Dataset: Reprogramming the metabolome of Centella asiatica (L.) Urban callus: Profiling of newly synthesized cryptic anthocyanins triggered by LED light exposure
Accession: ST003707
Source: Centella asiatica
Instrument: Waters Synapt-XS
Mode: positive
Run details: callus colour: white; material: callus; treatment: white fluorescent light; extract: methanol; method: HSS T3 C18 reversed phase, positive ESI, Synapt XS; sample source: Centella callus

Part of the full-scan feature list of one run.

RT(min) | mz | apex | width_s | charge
2.65 | 340.157 | 4.3e2 | 4 | -
2.65 | 392.215 | 2.9e2 | 1 | -
2.65 | 250.084 | 5.5e2 | 16 | -
2.65 | 181.100 | 3.9e2 | 5 | -
2.65 | 314.101 | 3.0e2 | 5 | -
2.65 | 363.135 | 2.7e2 | 1 | -
2.65 | 279.155 | 2.7e2 | 4 | -
2.65 | 379.114 | 2.6e2 | 5 | -
2.65 | 189.052 | 2.5e2 | 3 | -
2.66 | 544.219 | 6.0e2 | 6 | -
2.66 | 927.282 | 4.4e2 | 2 | -
2.66 | 481.139 | 2.8e2 | 1 | -
2.66 | 229.124 | 2.6e2 | 4 | -
2.66 | 589.241 | 4.3e2 | 2 | -
2.66 | 159.041 | 3.1e2 | 9 | -
2.66 | 504.250 | 2.6e2 | 7 | -
2.67 | 566.275 | 3.7e2 | 5 | -
2.67 | 462.124 | 3.7e2 | 4 | -
2.67 | 268.148 | 3.5e2 | 5 | -
2.67 | 322.147 | 3.9e2 | 4 | -
2.67 | 936.275 | 4.3e2 | 5 | -
2.67 | 907.331 | 3.7e2 | 2 | -
2.67 | 334.089 | 3.4e2 | 4 | -
2.67 | 278.117 | 3.0e2 | 4 | -
2.67 | 199.113 | 2.7e2 | 5 | -
2.68 | 907.316 | 4.8e2 | 5 | -
2.68 | 559.199 | 2.8e2 | 2 | -
2.68 | 358.117 | 2.6e2 | 5 | -
2.68 | 127.048 | 3.3e2 | 14 | -
2.68 | 322.143 | 3.1e2 | 3 | -
2.69 | 178.064 | 4.4e2 | 7 | -
2.69 | 927.289 | 3.7e2 | 3 | -
2.69 | 392.210 | 3.2e2 | 4 | -
2.70 | 587.252 | 6.2e2 | 10 | -
2.70 | 927.261 | 2.7e2 | 1 | -
2.71 | 588.268 | 4.5e2 | 5 | -
2.71 | 349.080 | 3.4e2 | 6 | -
2.71 | 181.102 | 2.8e2 | 2 | -
2.71 | 233.168 | 2.7e2 | 5 | -
2.71 | 589.241 | 2.5e2 | 2 | -
2.71 | 389.072 | 3.8e2 | 4 | -
2.71 | 322.148 | 2.3e2 | 2 | -
2.72 | 400.207 | 2.5e2 | 2 | 1
2.72 | 251.170 | 3.0e2 | 6 | -
2.73 | 208.070 | 2.7e2 | 5 | -
2.73 | 340.172 | 2.5e2 | 2 | -
2.73 | 289.093 | 2.7e2 | 4 | -
2.75 | 224.152 | 3.1e2 | 1 | -
2.76 | 280.119 | 2.5e2 | 2 | -
2.76 | 247.153 | 2.6e2 | 2 | -
2.77 | 171.160 | 2.4e2 | 4 | -
2.77 | 283.186 | 4.1e2 | 4 | -
2.77 | 200.005 | 2.5e2 | 9 | -
2.79 | 221.138 | 7.2e2 | 11 | -
2.79 | 224.150 | 4.2e2 | 6 | -
2.79 | 276.193 | 3.3e2 | 3 | -
2.79 | 158.974 | 2.6e2 | 7 | -
2.79 | 203.155 | 5.8e2 | 5 | -
2.79 | 242.119 | 3.1e2 | 5 | -
2.80 | 276.189 | 2.4e2 | 2 | -
2.81 | 358.241 | 3.7e2 | 5 | -
2.81 | 460.222 | 2.4e2 | 2 | -
2.81 | 318.114 | 2.9e2 | 3 | -
2.82 | 359.123 | 5.7e2 | 7 | 1
2.82 | 354.166 | 4.9e2 | 6 | -
2.83 | 377.116 | 4.6e2 | 3 | -
2.83 | 310.172 | 2.6e2 | 5 | -
2.83 | 339.160 | 3.5e2 | 3 | -
2.84 | 254.107 | 4.3e2 | 4 | -
2.85 | 171.163 | 2.4e2 | 5 | -
2.85 | 219.068 | 2.8e2 | 3 | -
2.86 | 362.145 | 3.4e2 | 3 | -
2.86 | 200.003 | 3.1e2 | 4 | -
2.86 | 280.116 | 2.6e2 | 4 | -
2.86 | 362.138 | 3.4e2 | 4 | -
2.86 | 315.129 | 2.8e2 | 4 | -
2.87 | 354.316 | 2.5e2 | 1 | -
2.88 | 339.153 | 4.2e2 | 3 | -
2.90 | 362.140 | 4.0e2 | 3 | -
2.91 | 200.005 | 3.1e2 | 17 | -
2.93 | 339.151 | 4.8e2 | 2 | -
2.93 | 386.251 | 2.4e2 | 4 | -
2.93 | 247.146 | 5.8e2 | 7 | -
2.94 | 224.145 | 3.4e2 | 12 | -
2.95 | 362.136 | 3.4e2 | 2 | -
2.96 | 171.163 | 2.5e2 | 13 | -
2.96 | 322.147 | 2.4e2 | 4 | -
2.97 | 220.133 | 2.9e2 | 6 | -
2.99 | 243.100 | 2.7e2 | 2 | -
2.99 | 200.001 | 3.2e2 | 5 | -
3.01 | 313.159 | 2.8e2 | 4 | -
3.01 | 158.015 | 3.1e2 | 22 | -
3.02 | 254.106 | 3.3e2 | 4 | -
3.04 | 224.149 | 2.4e2 | 5 | -
3.05 | 354.315 | 3.0e2 | 4 | -
3.06 | 181.099 | 3.0e2 | 2 | -
3.06 | 227.118 | 2.6e2 | 3 | -
3.07 | 317.115 | 2.4e2 | 2 | -
3.07 | 254.107 | 2.4e2 | 4 | -
3.08 | 378.112 | 2.9e2 | 3 | -
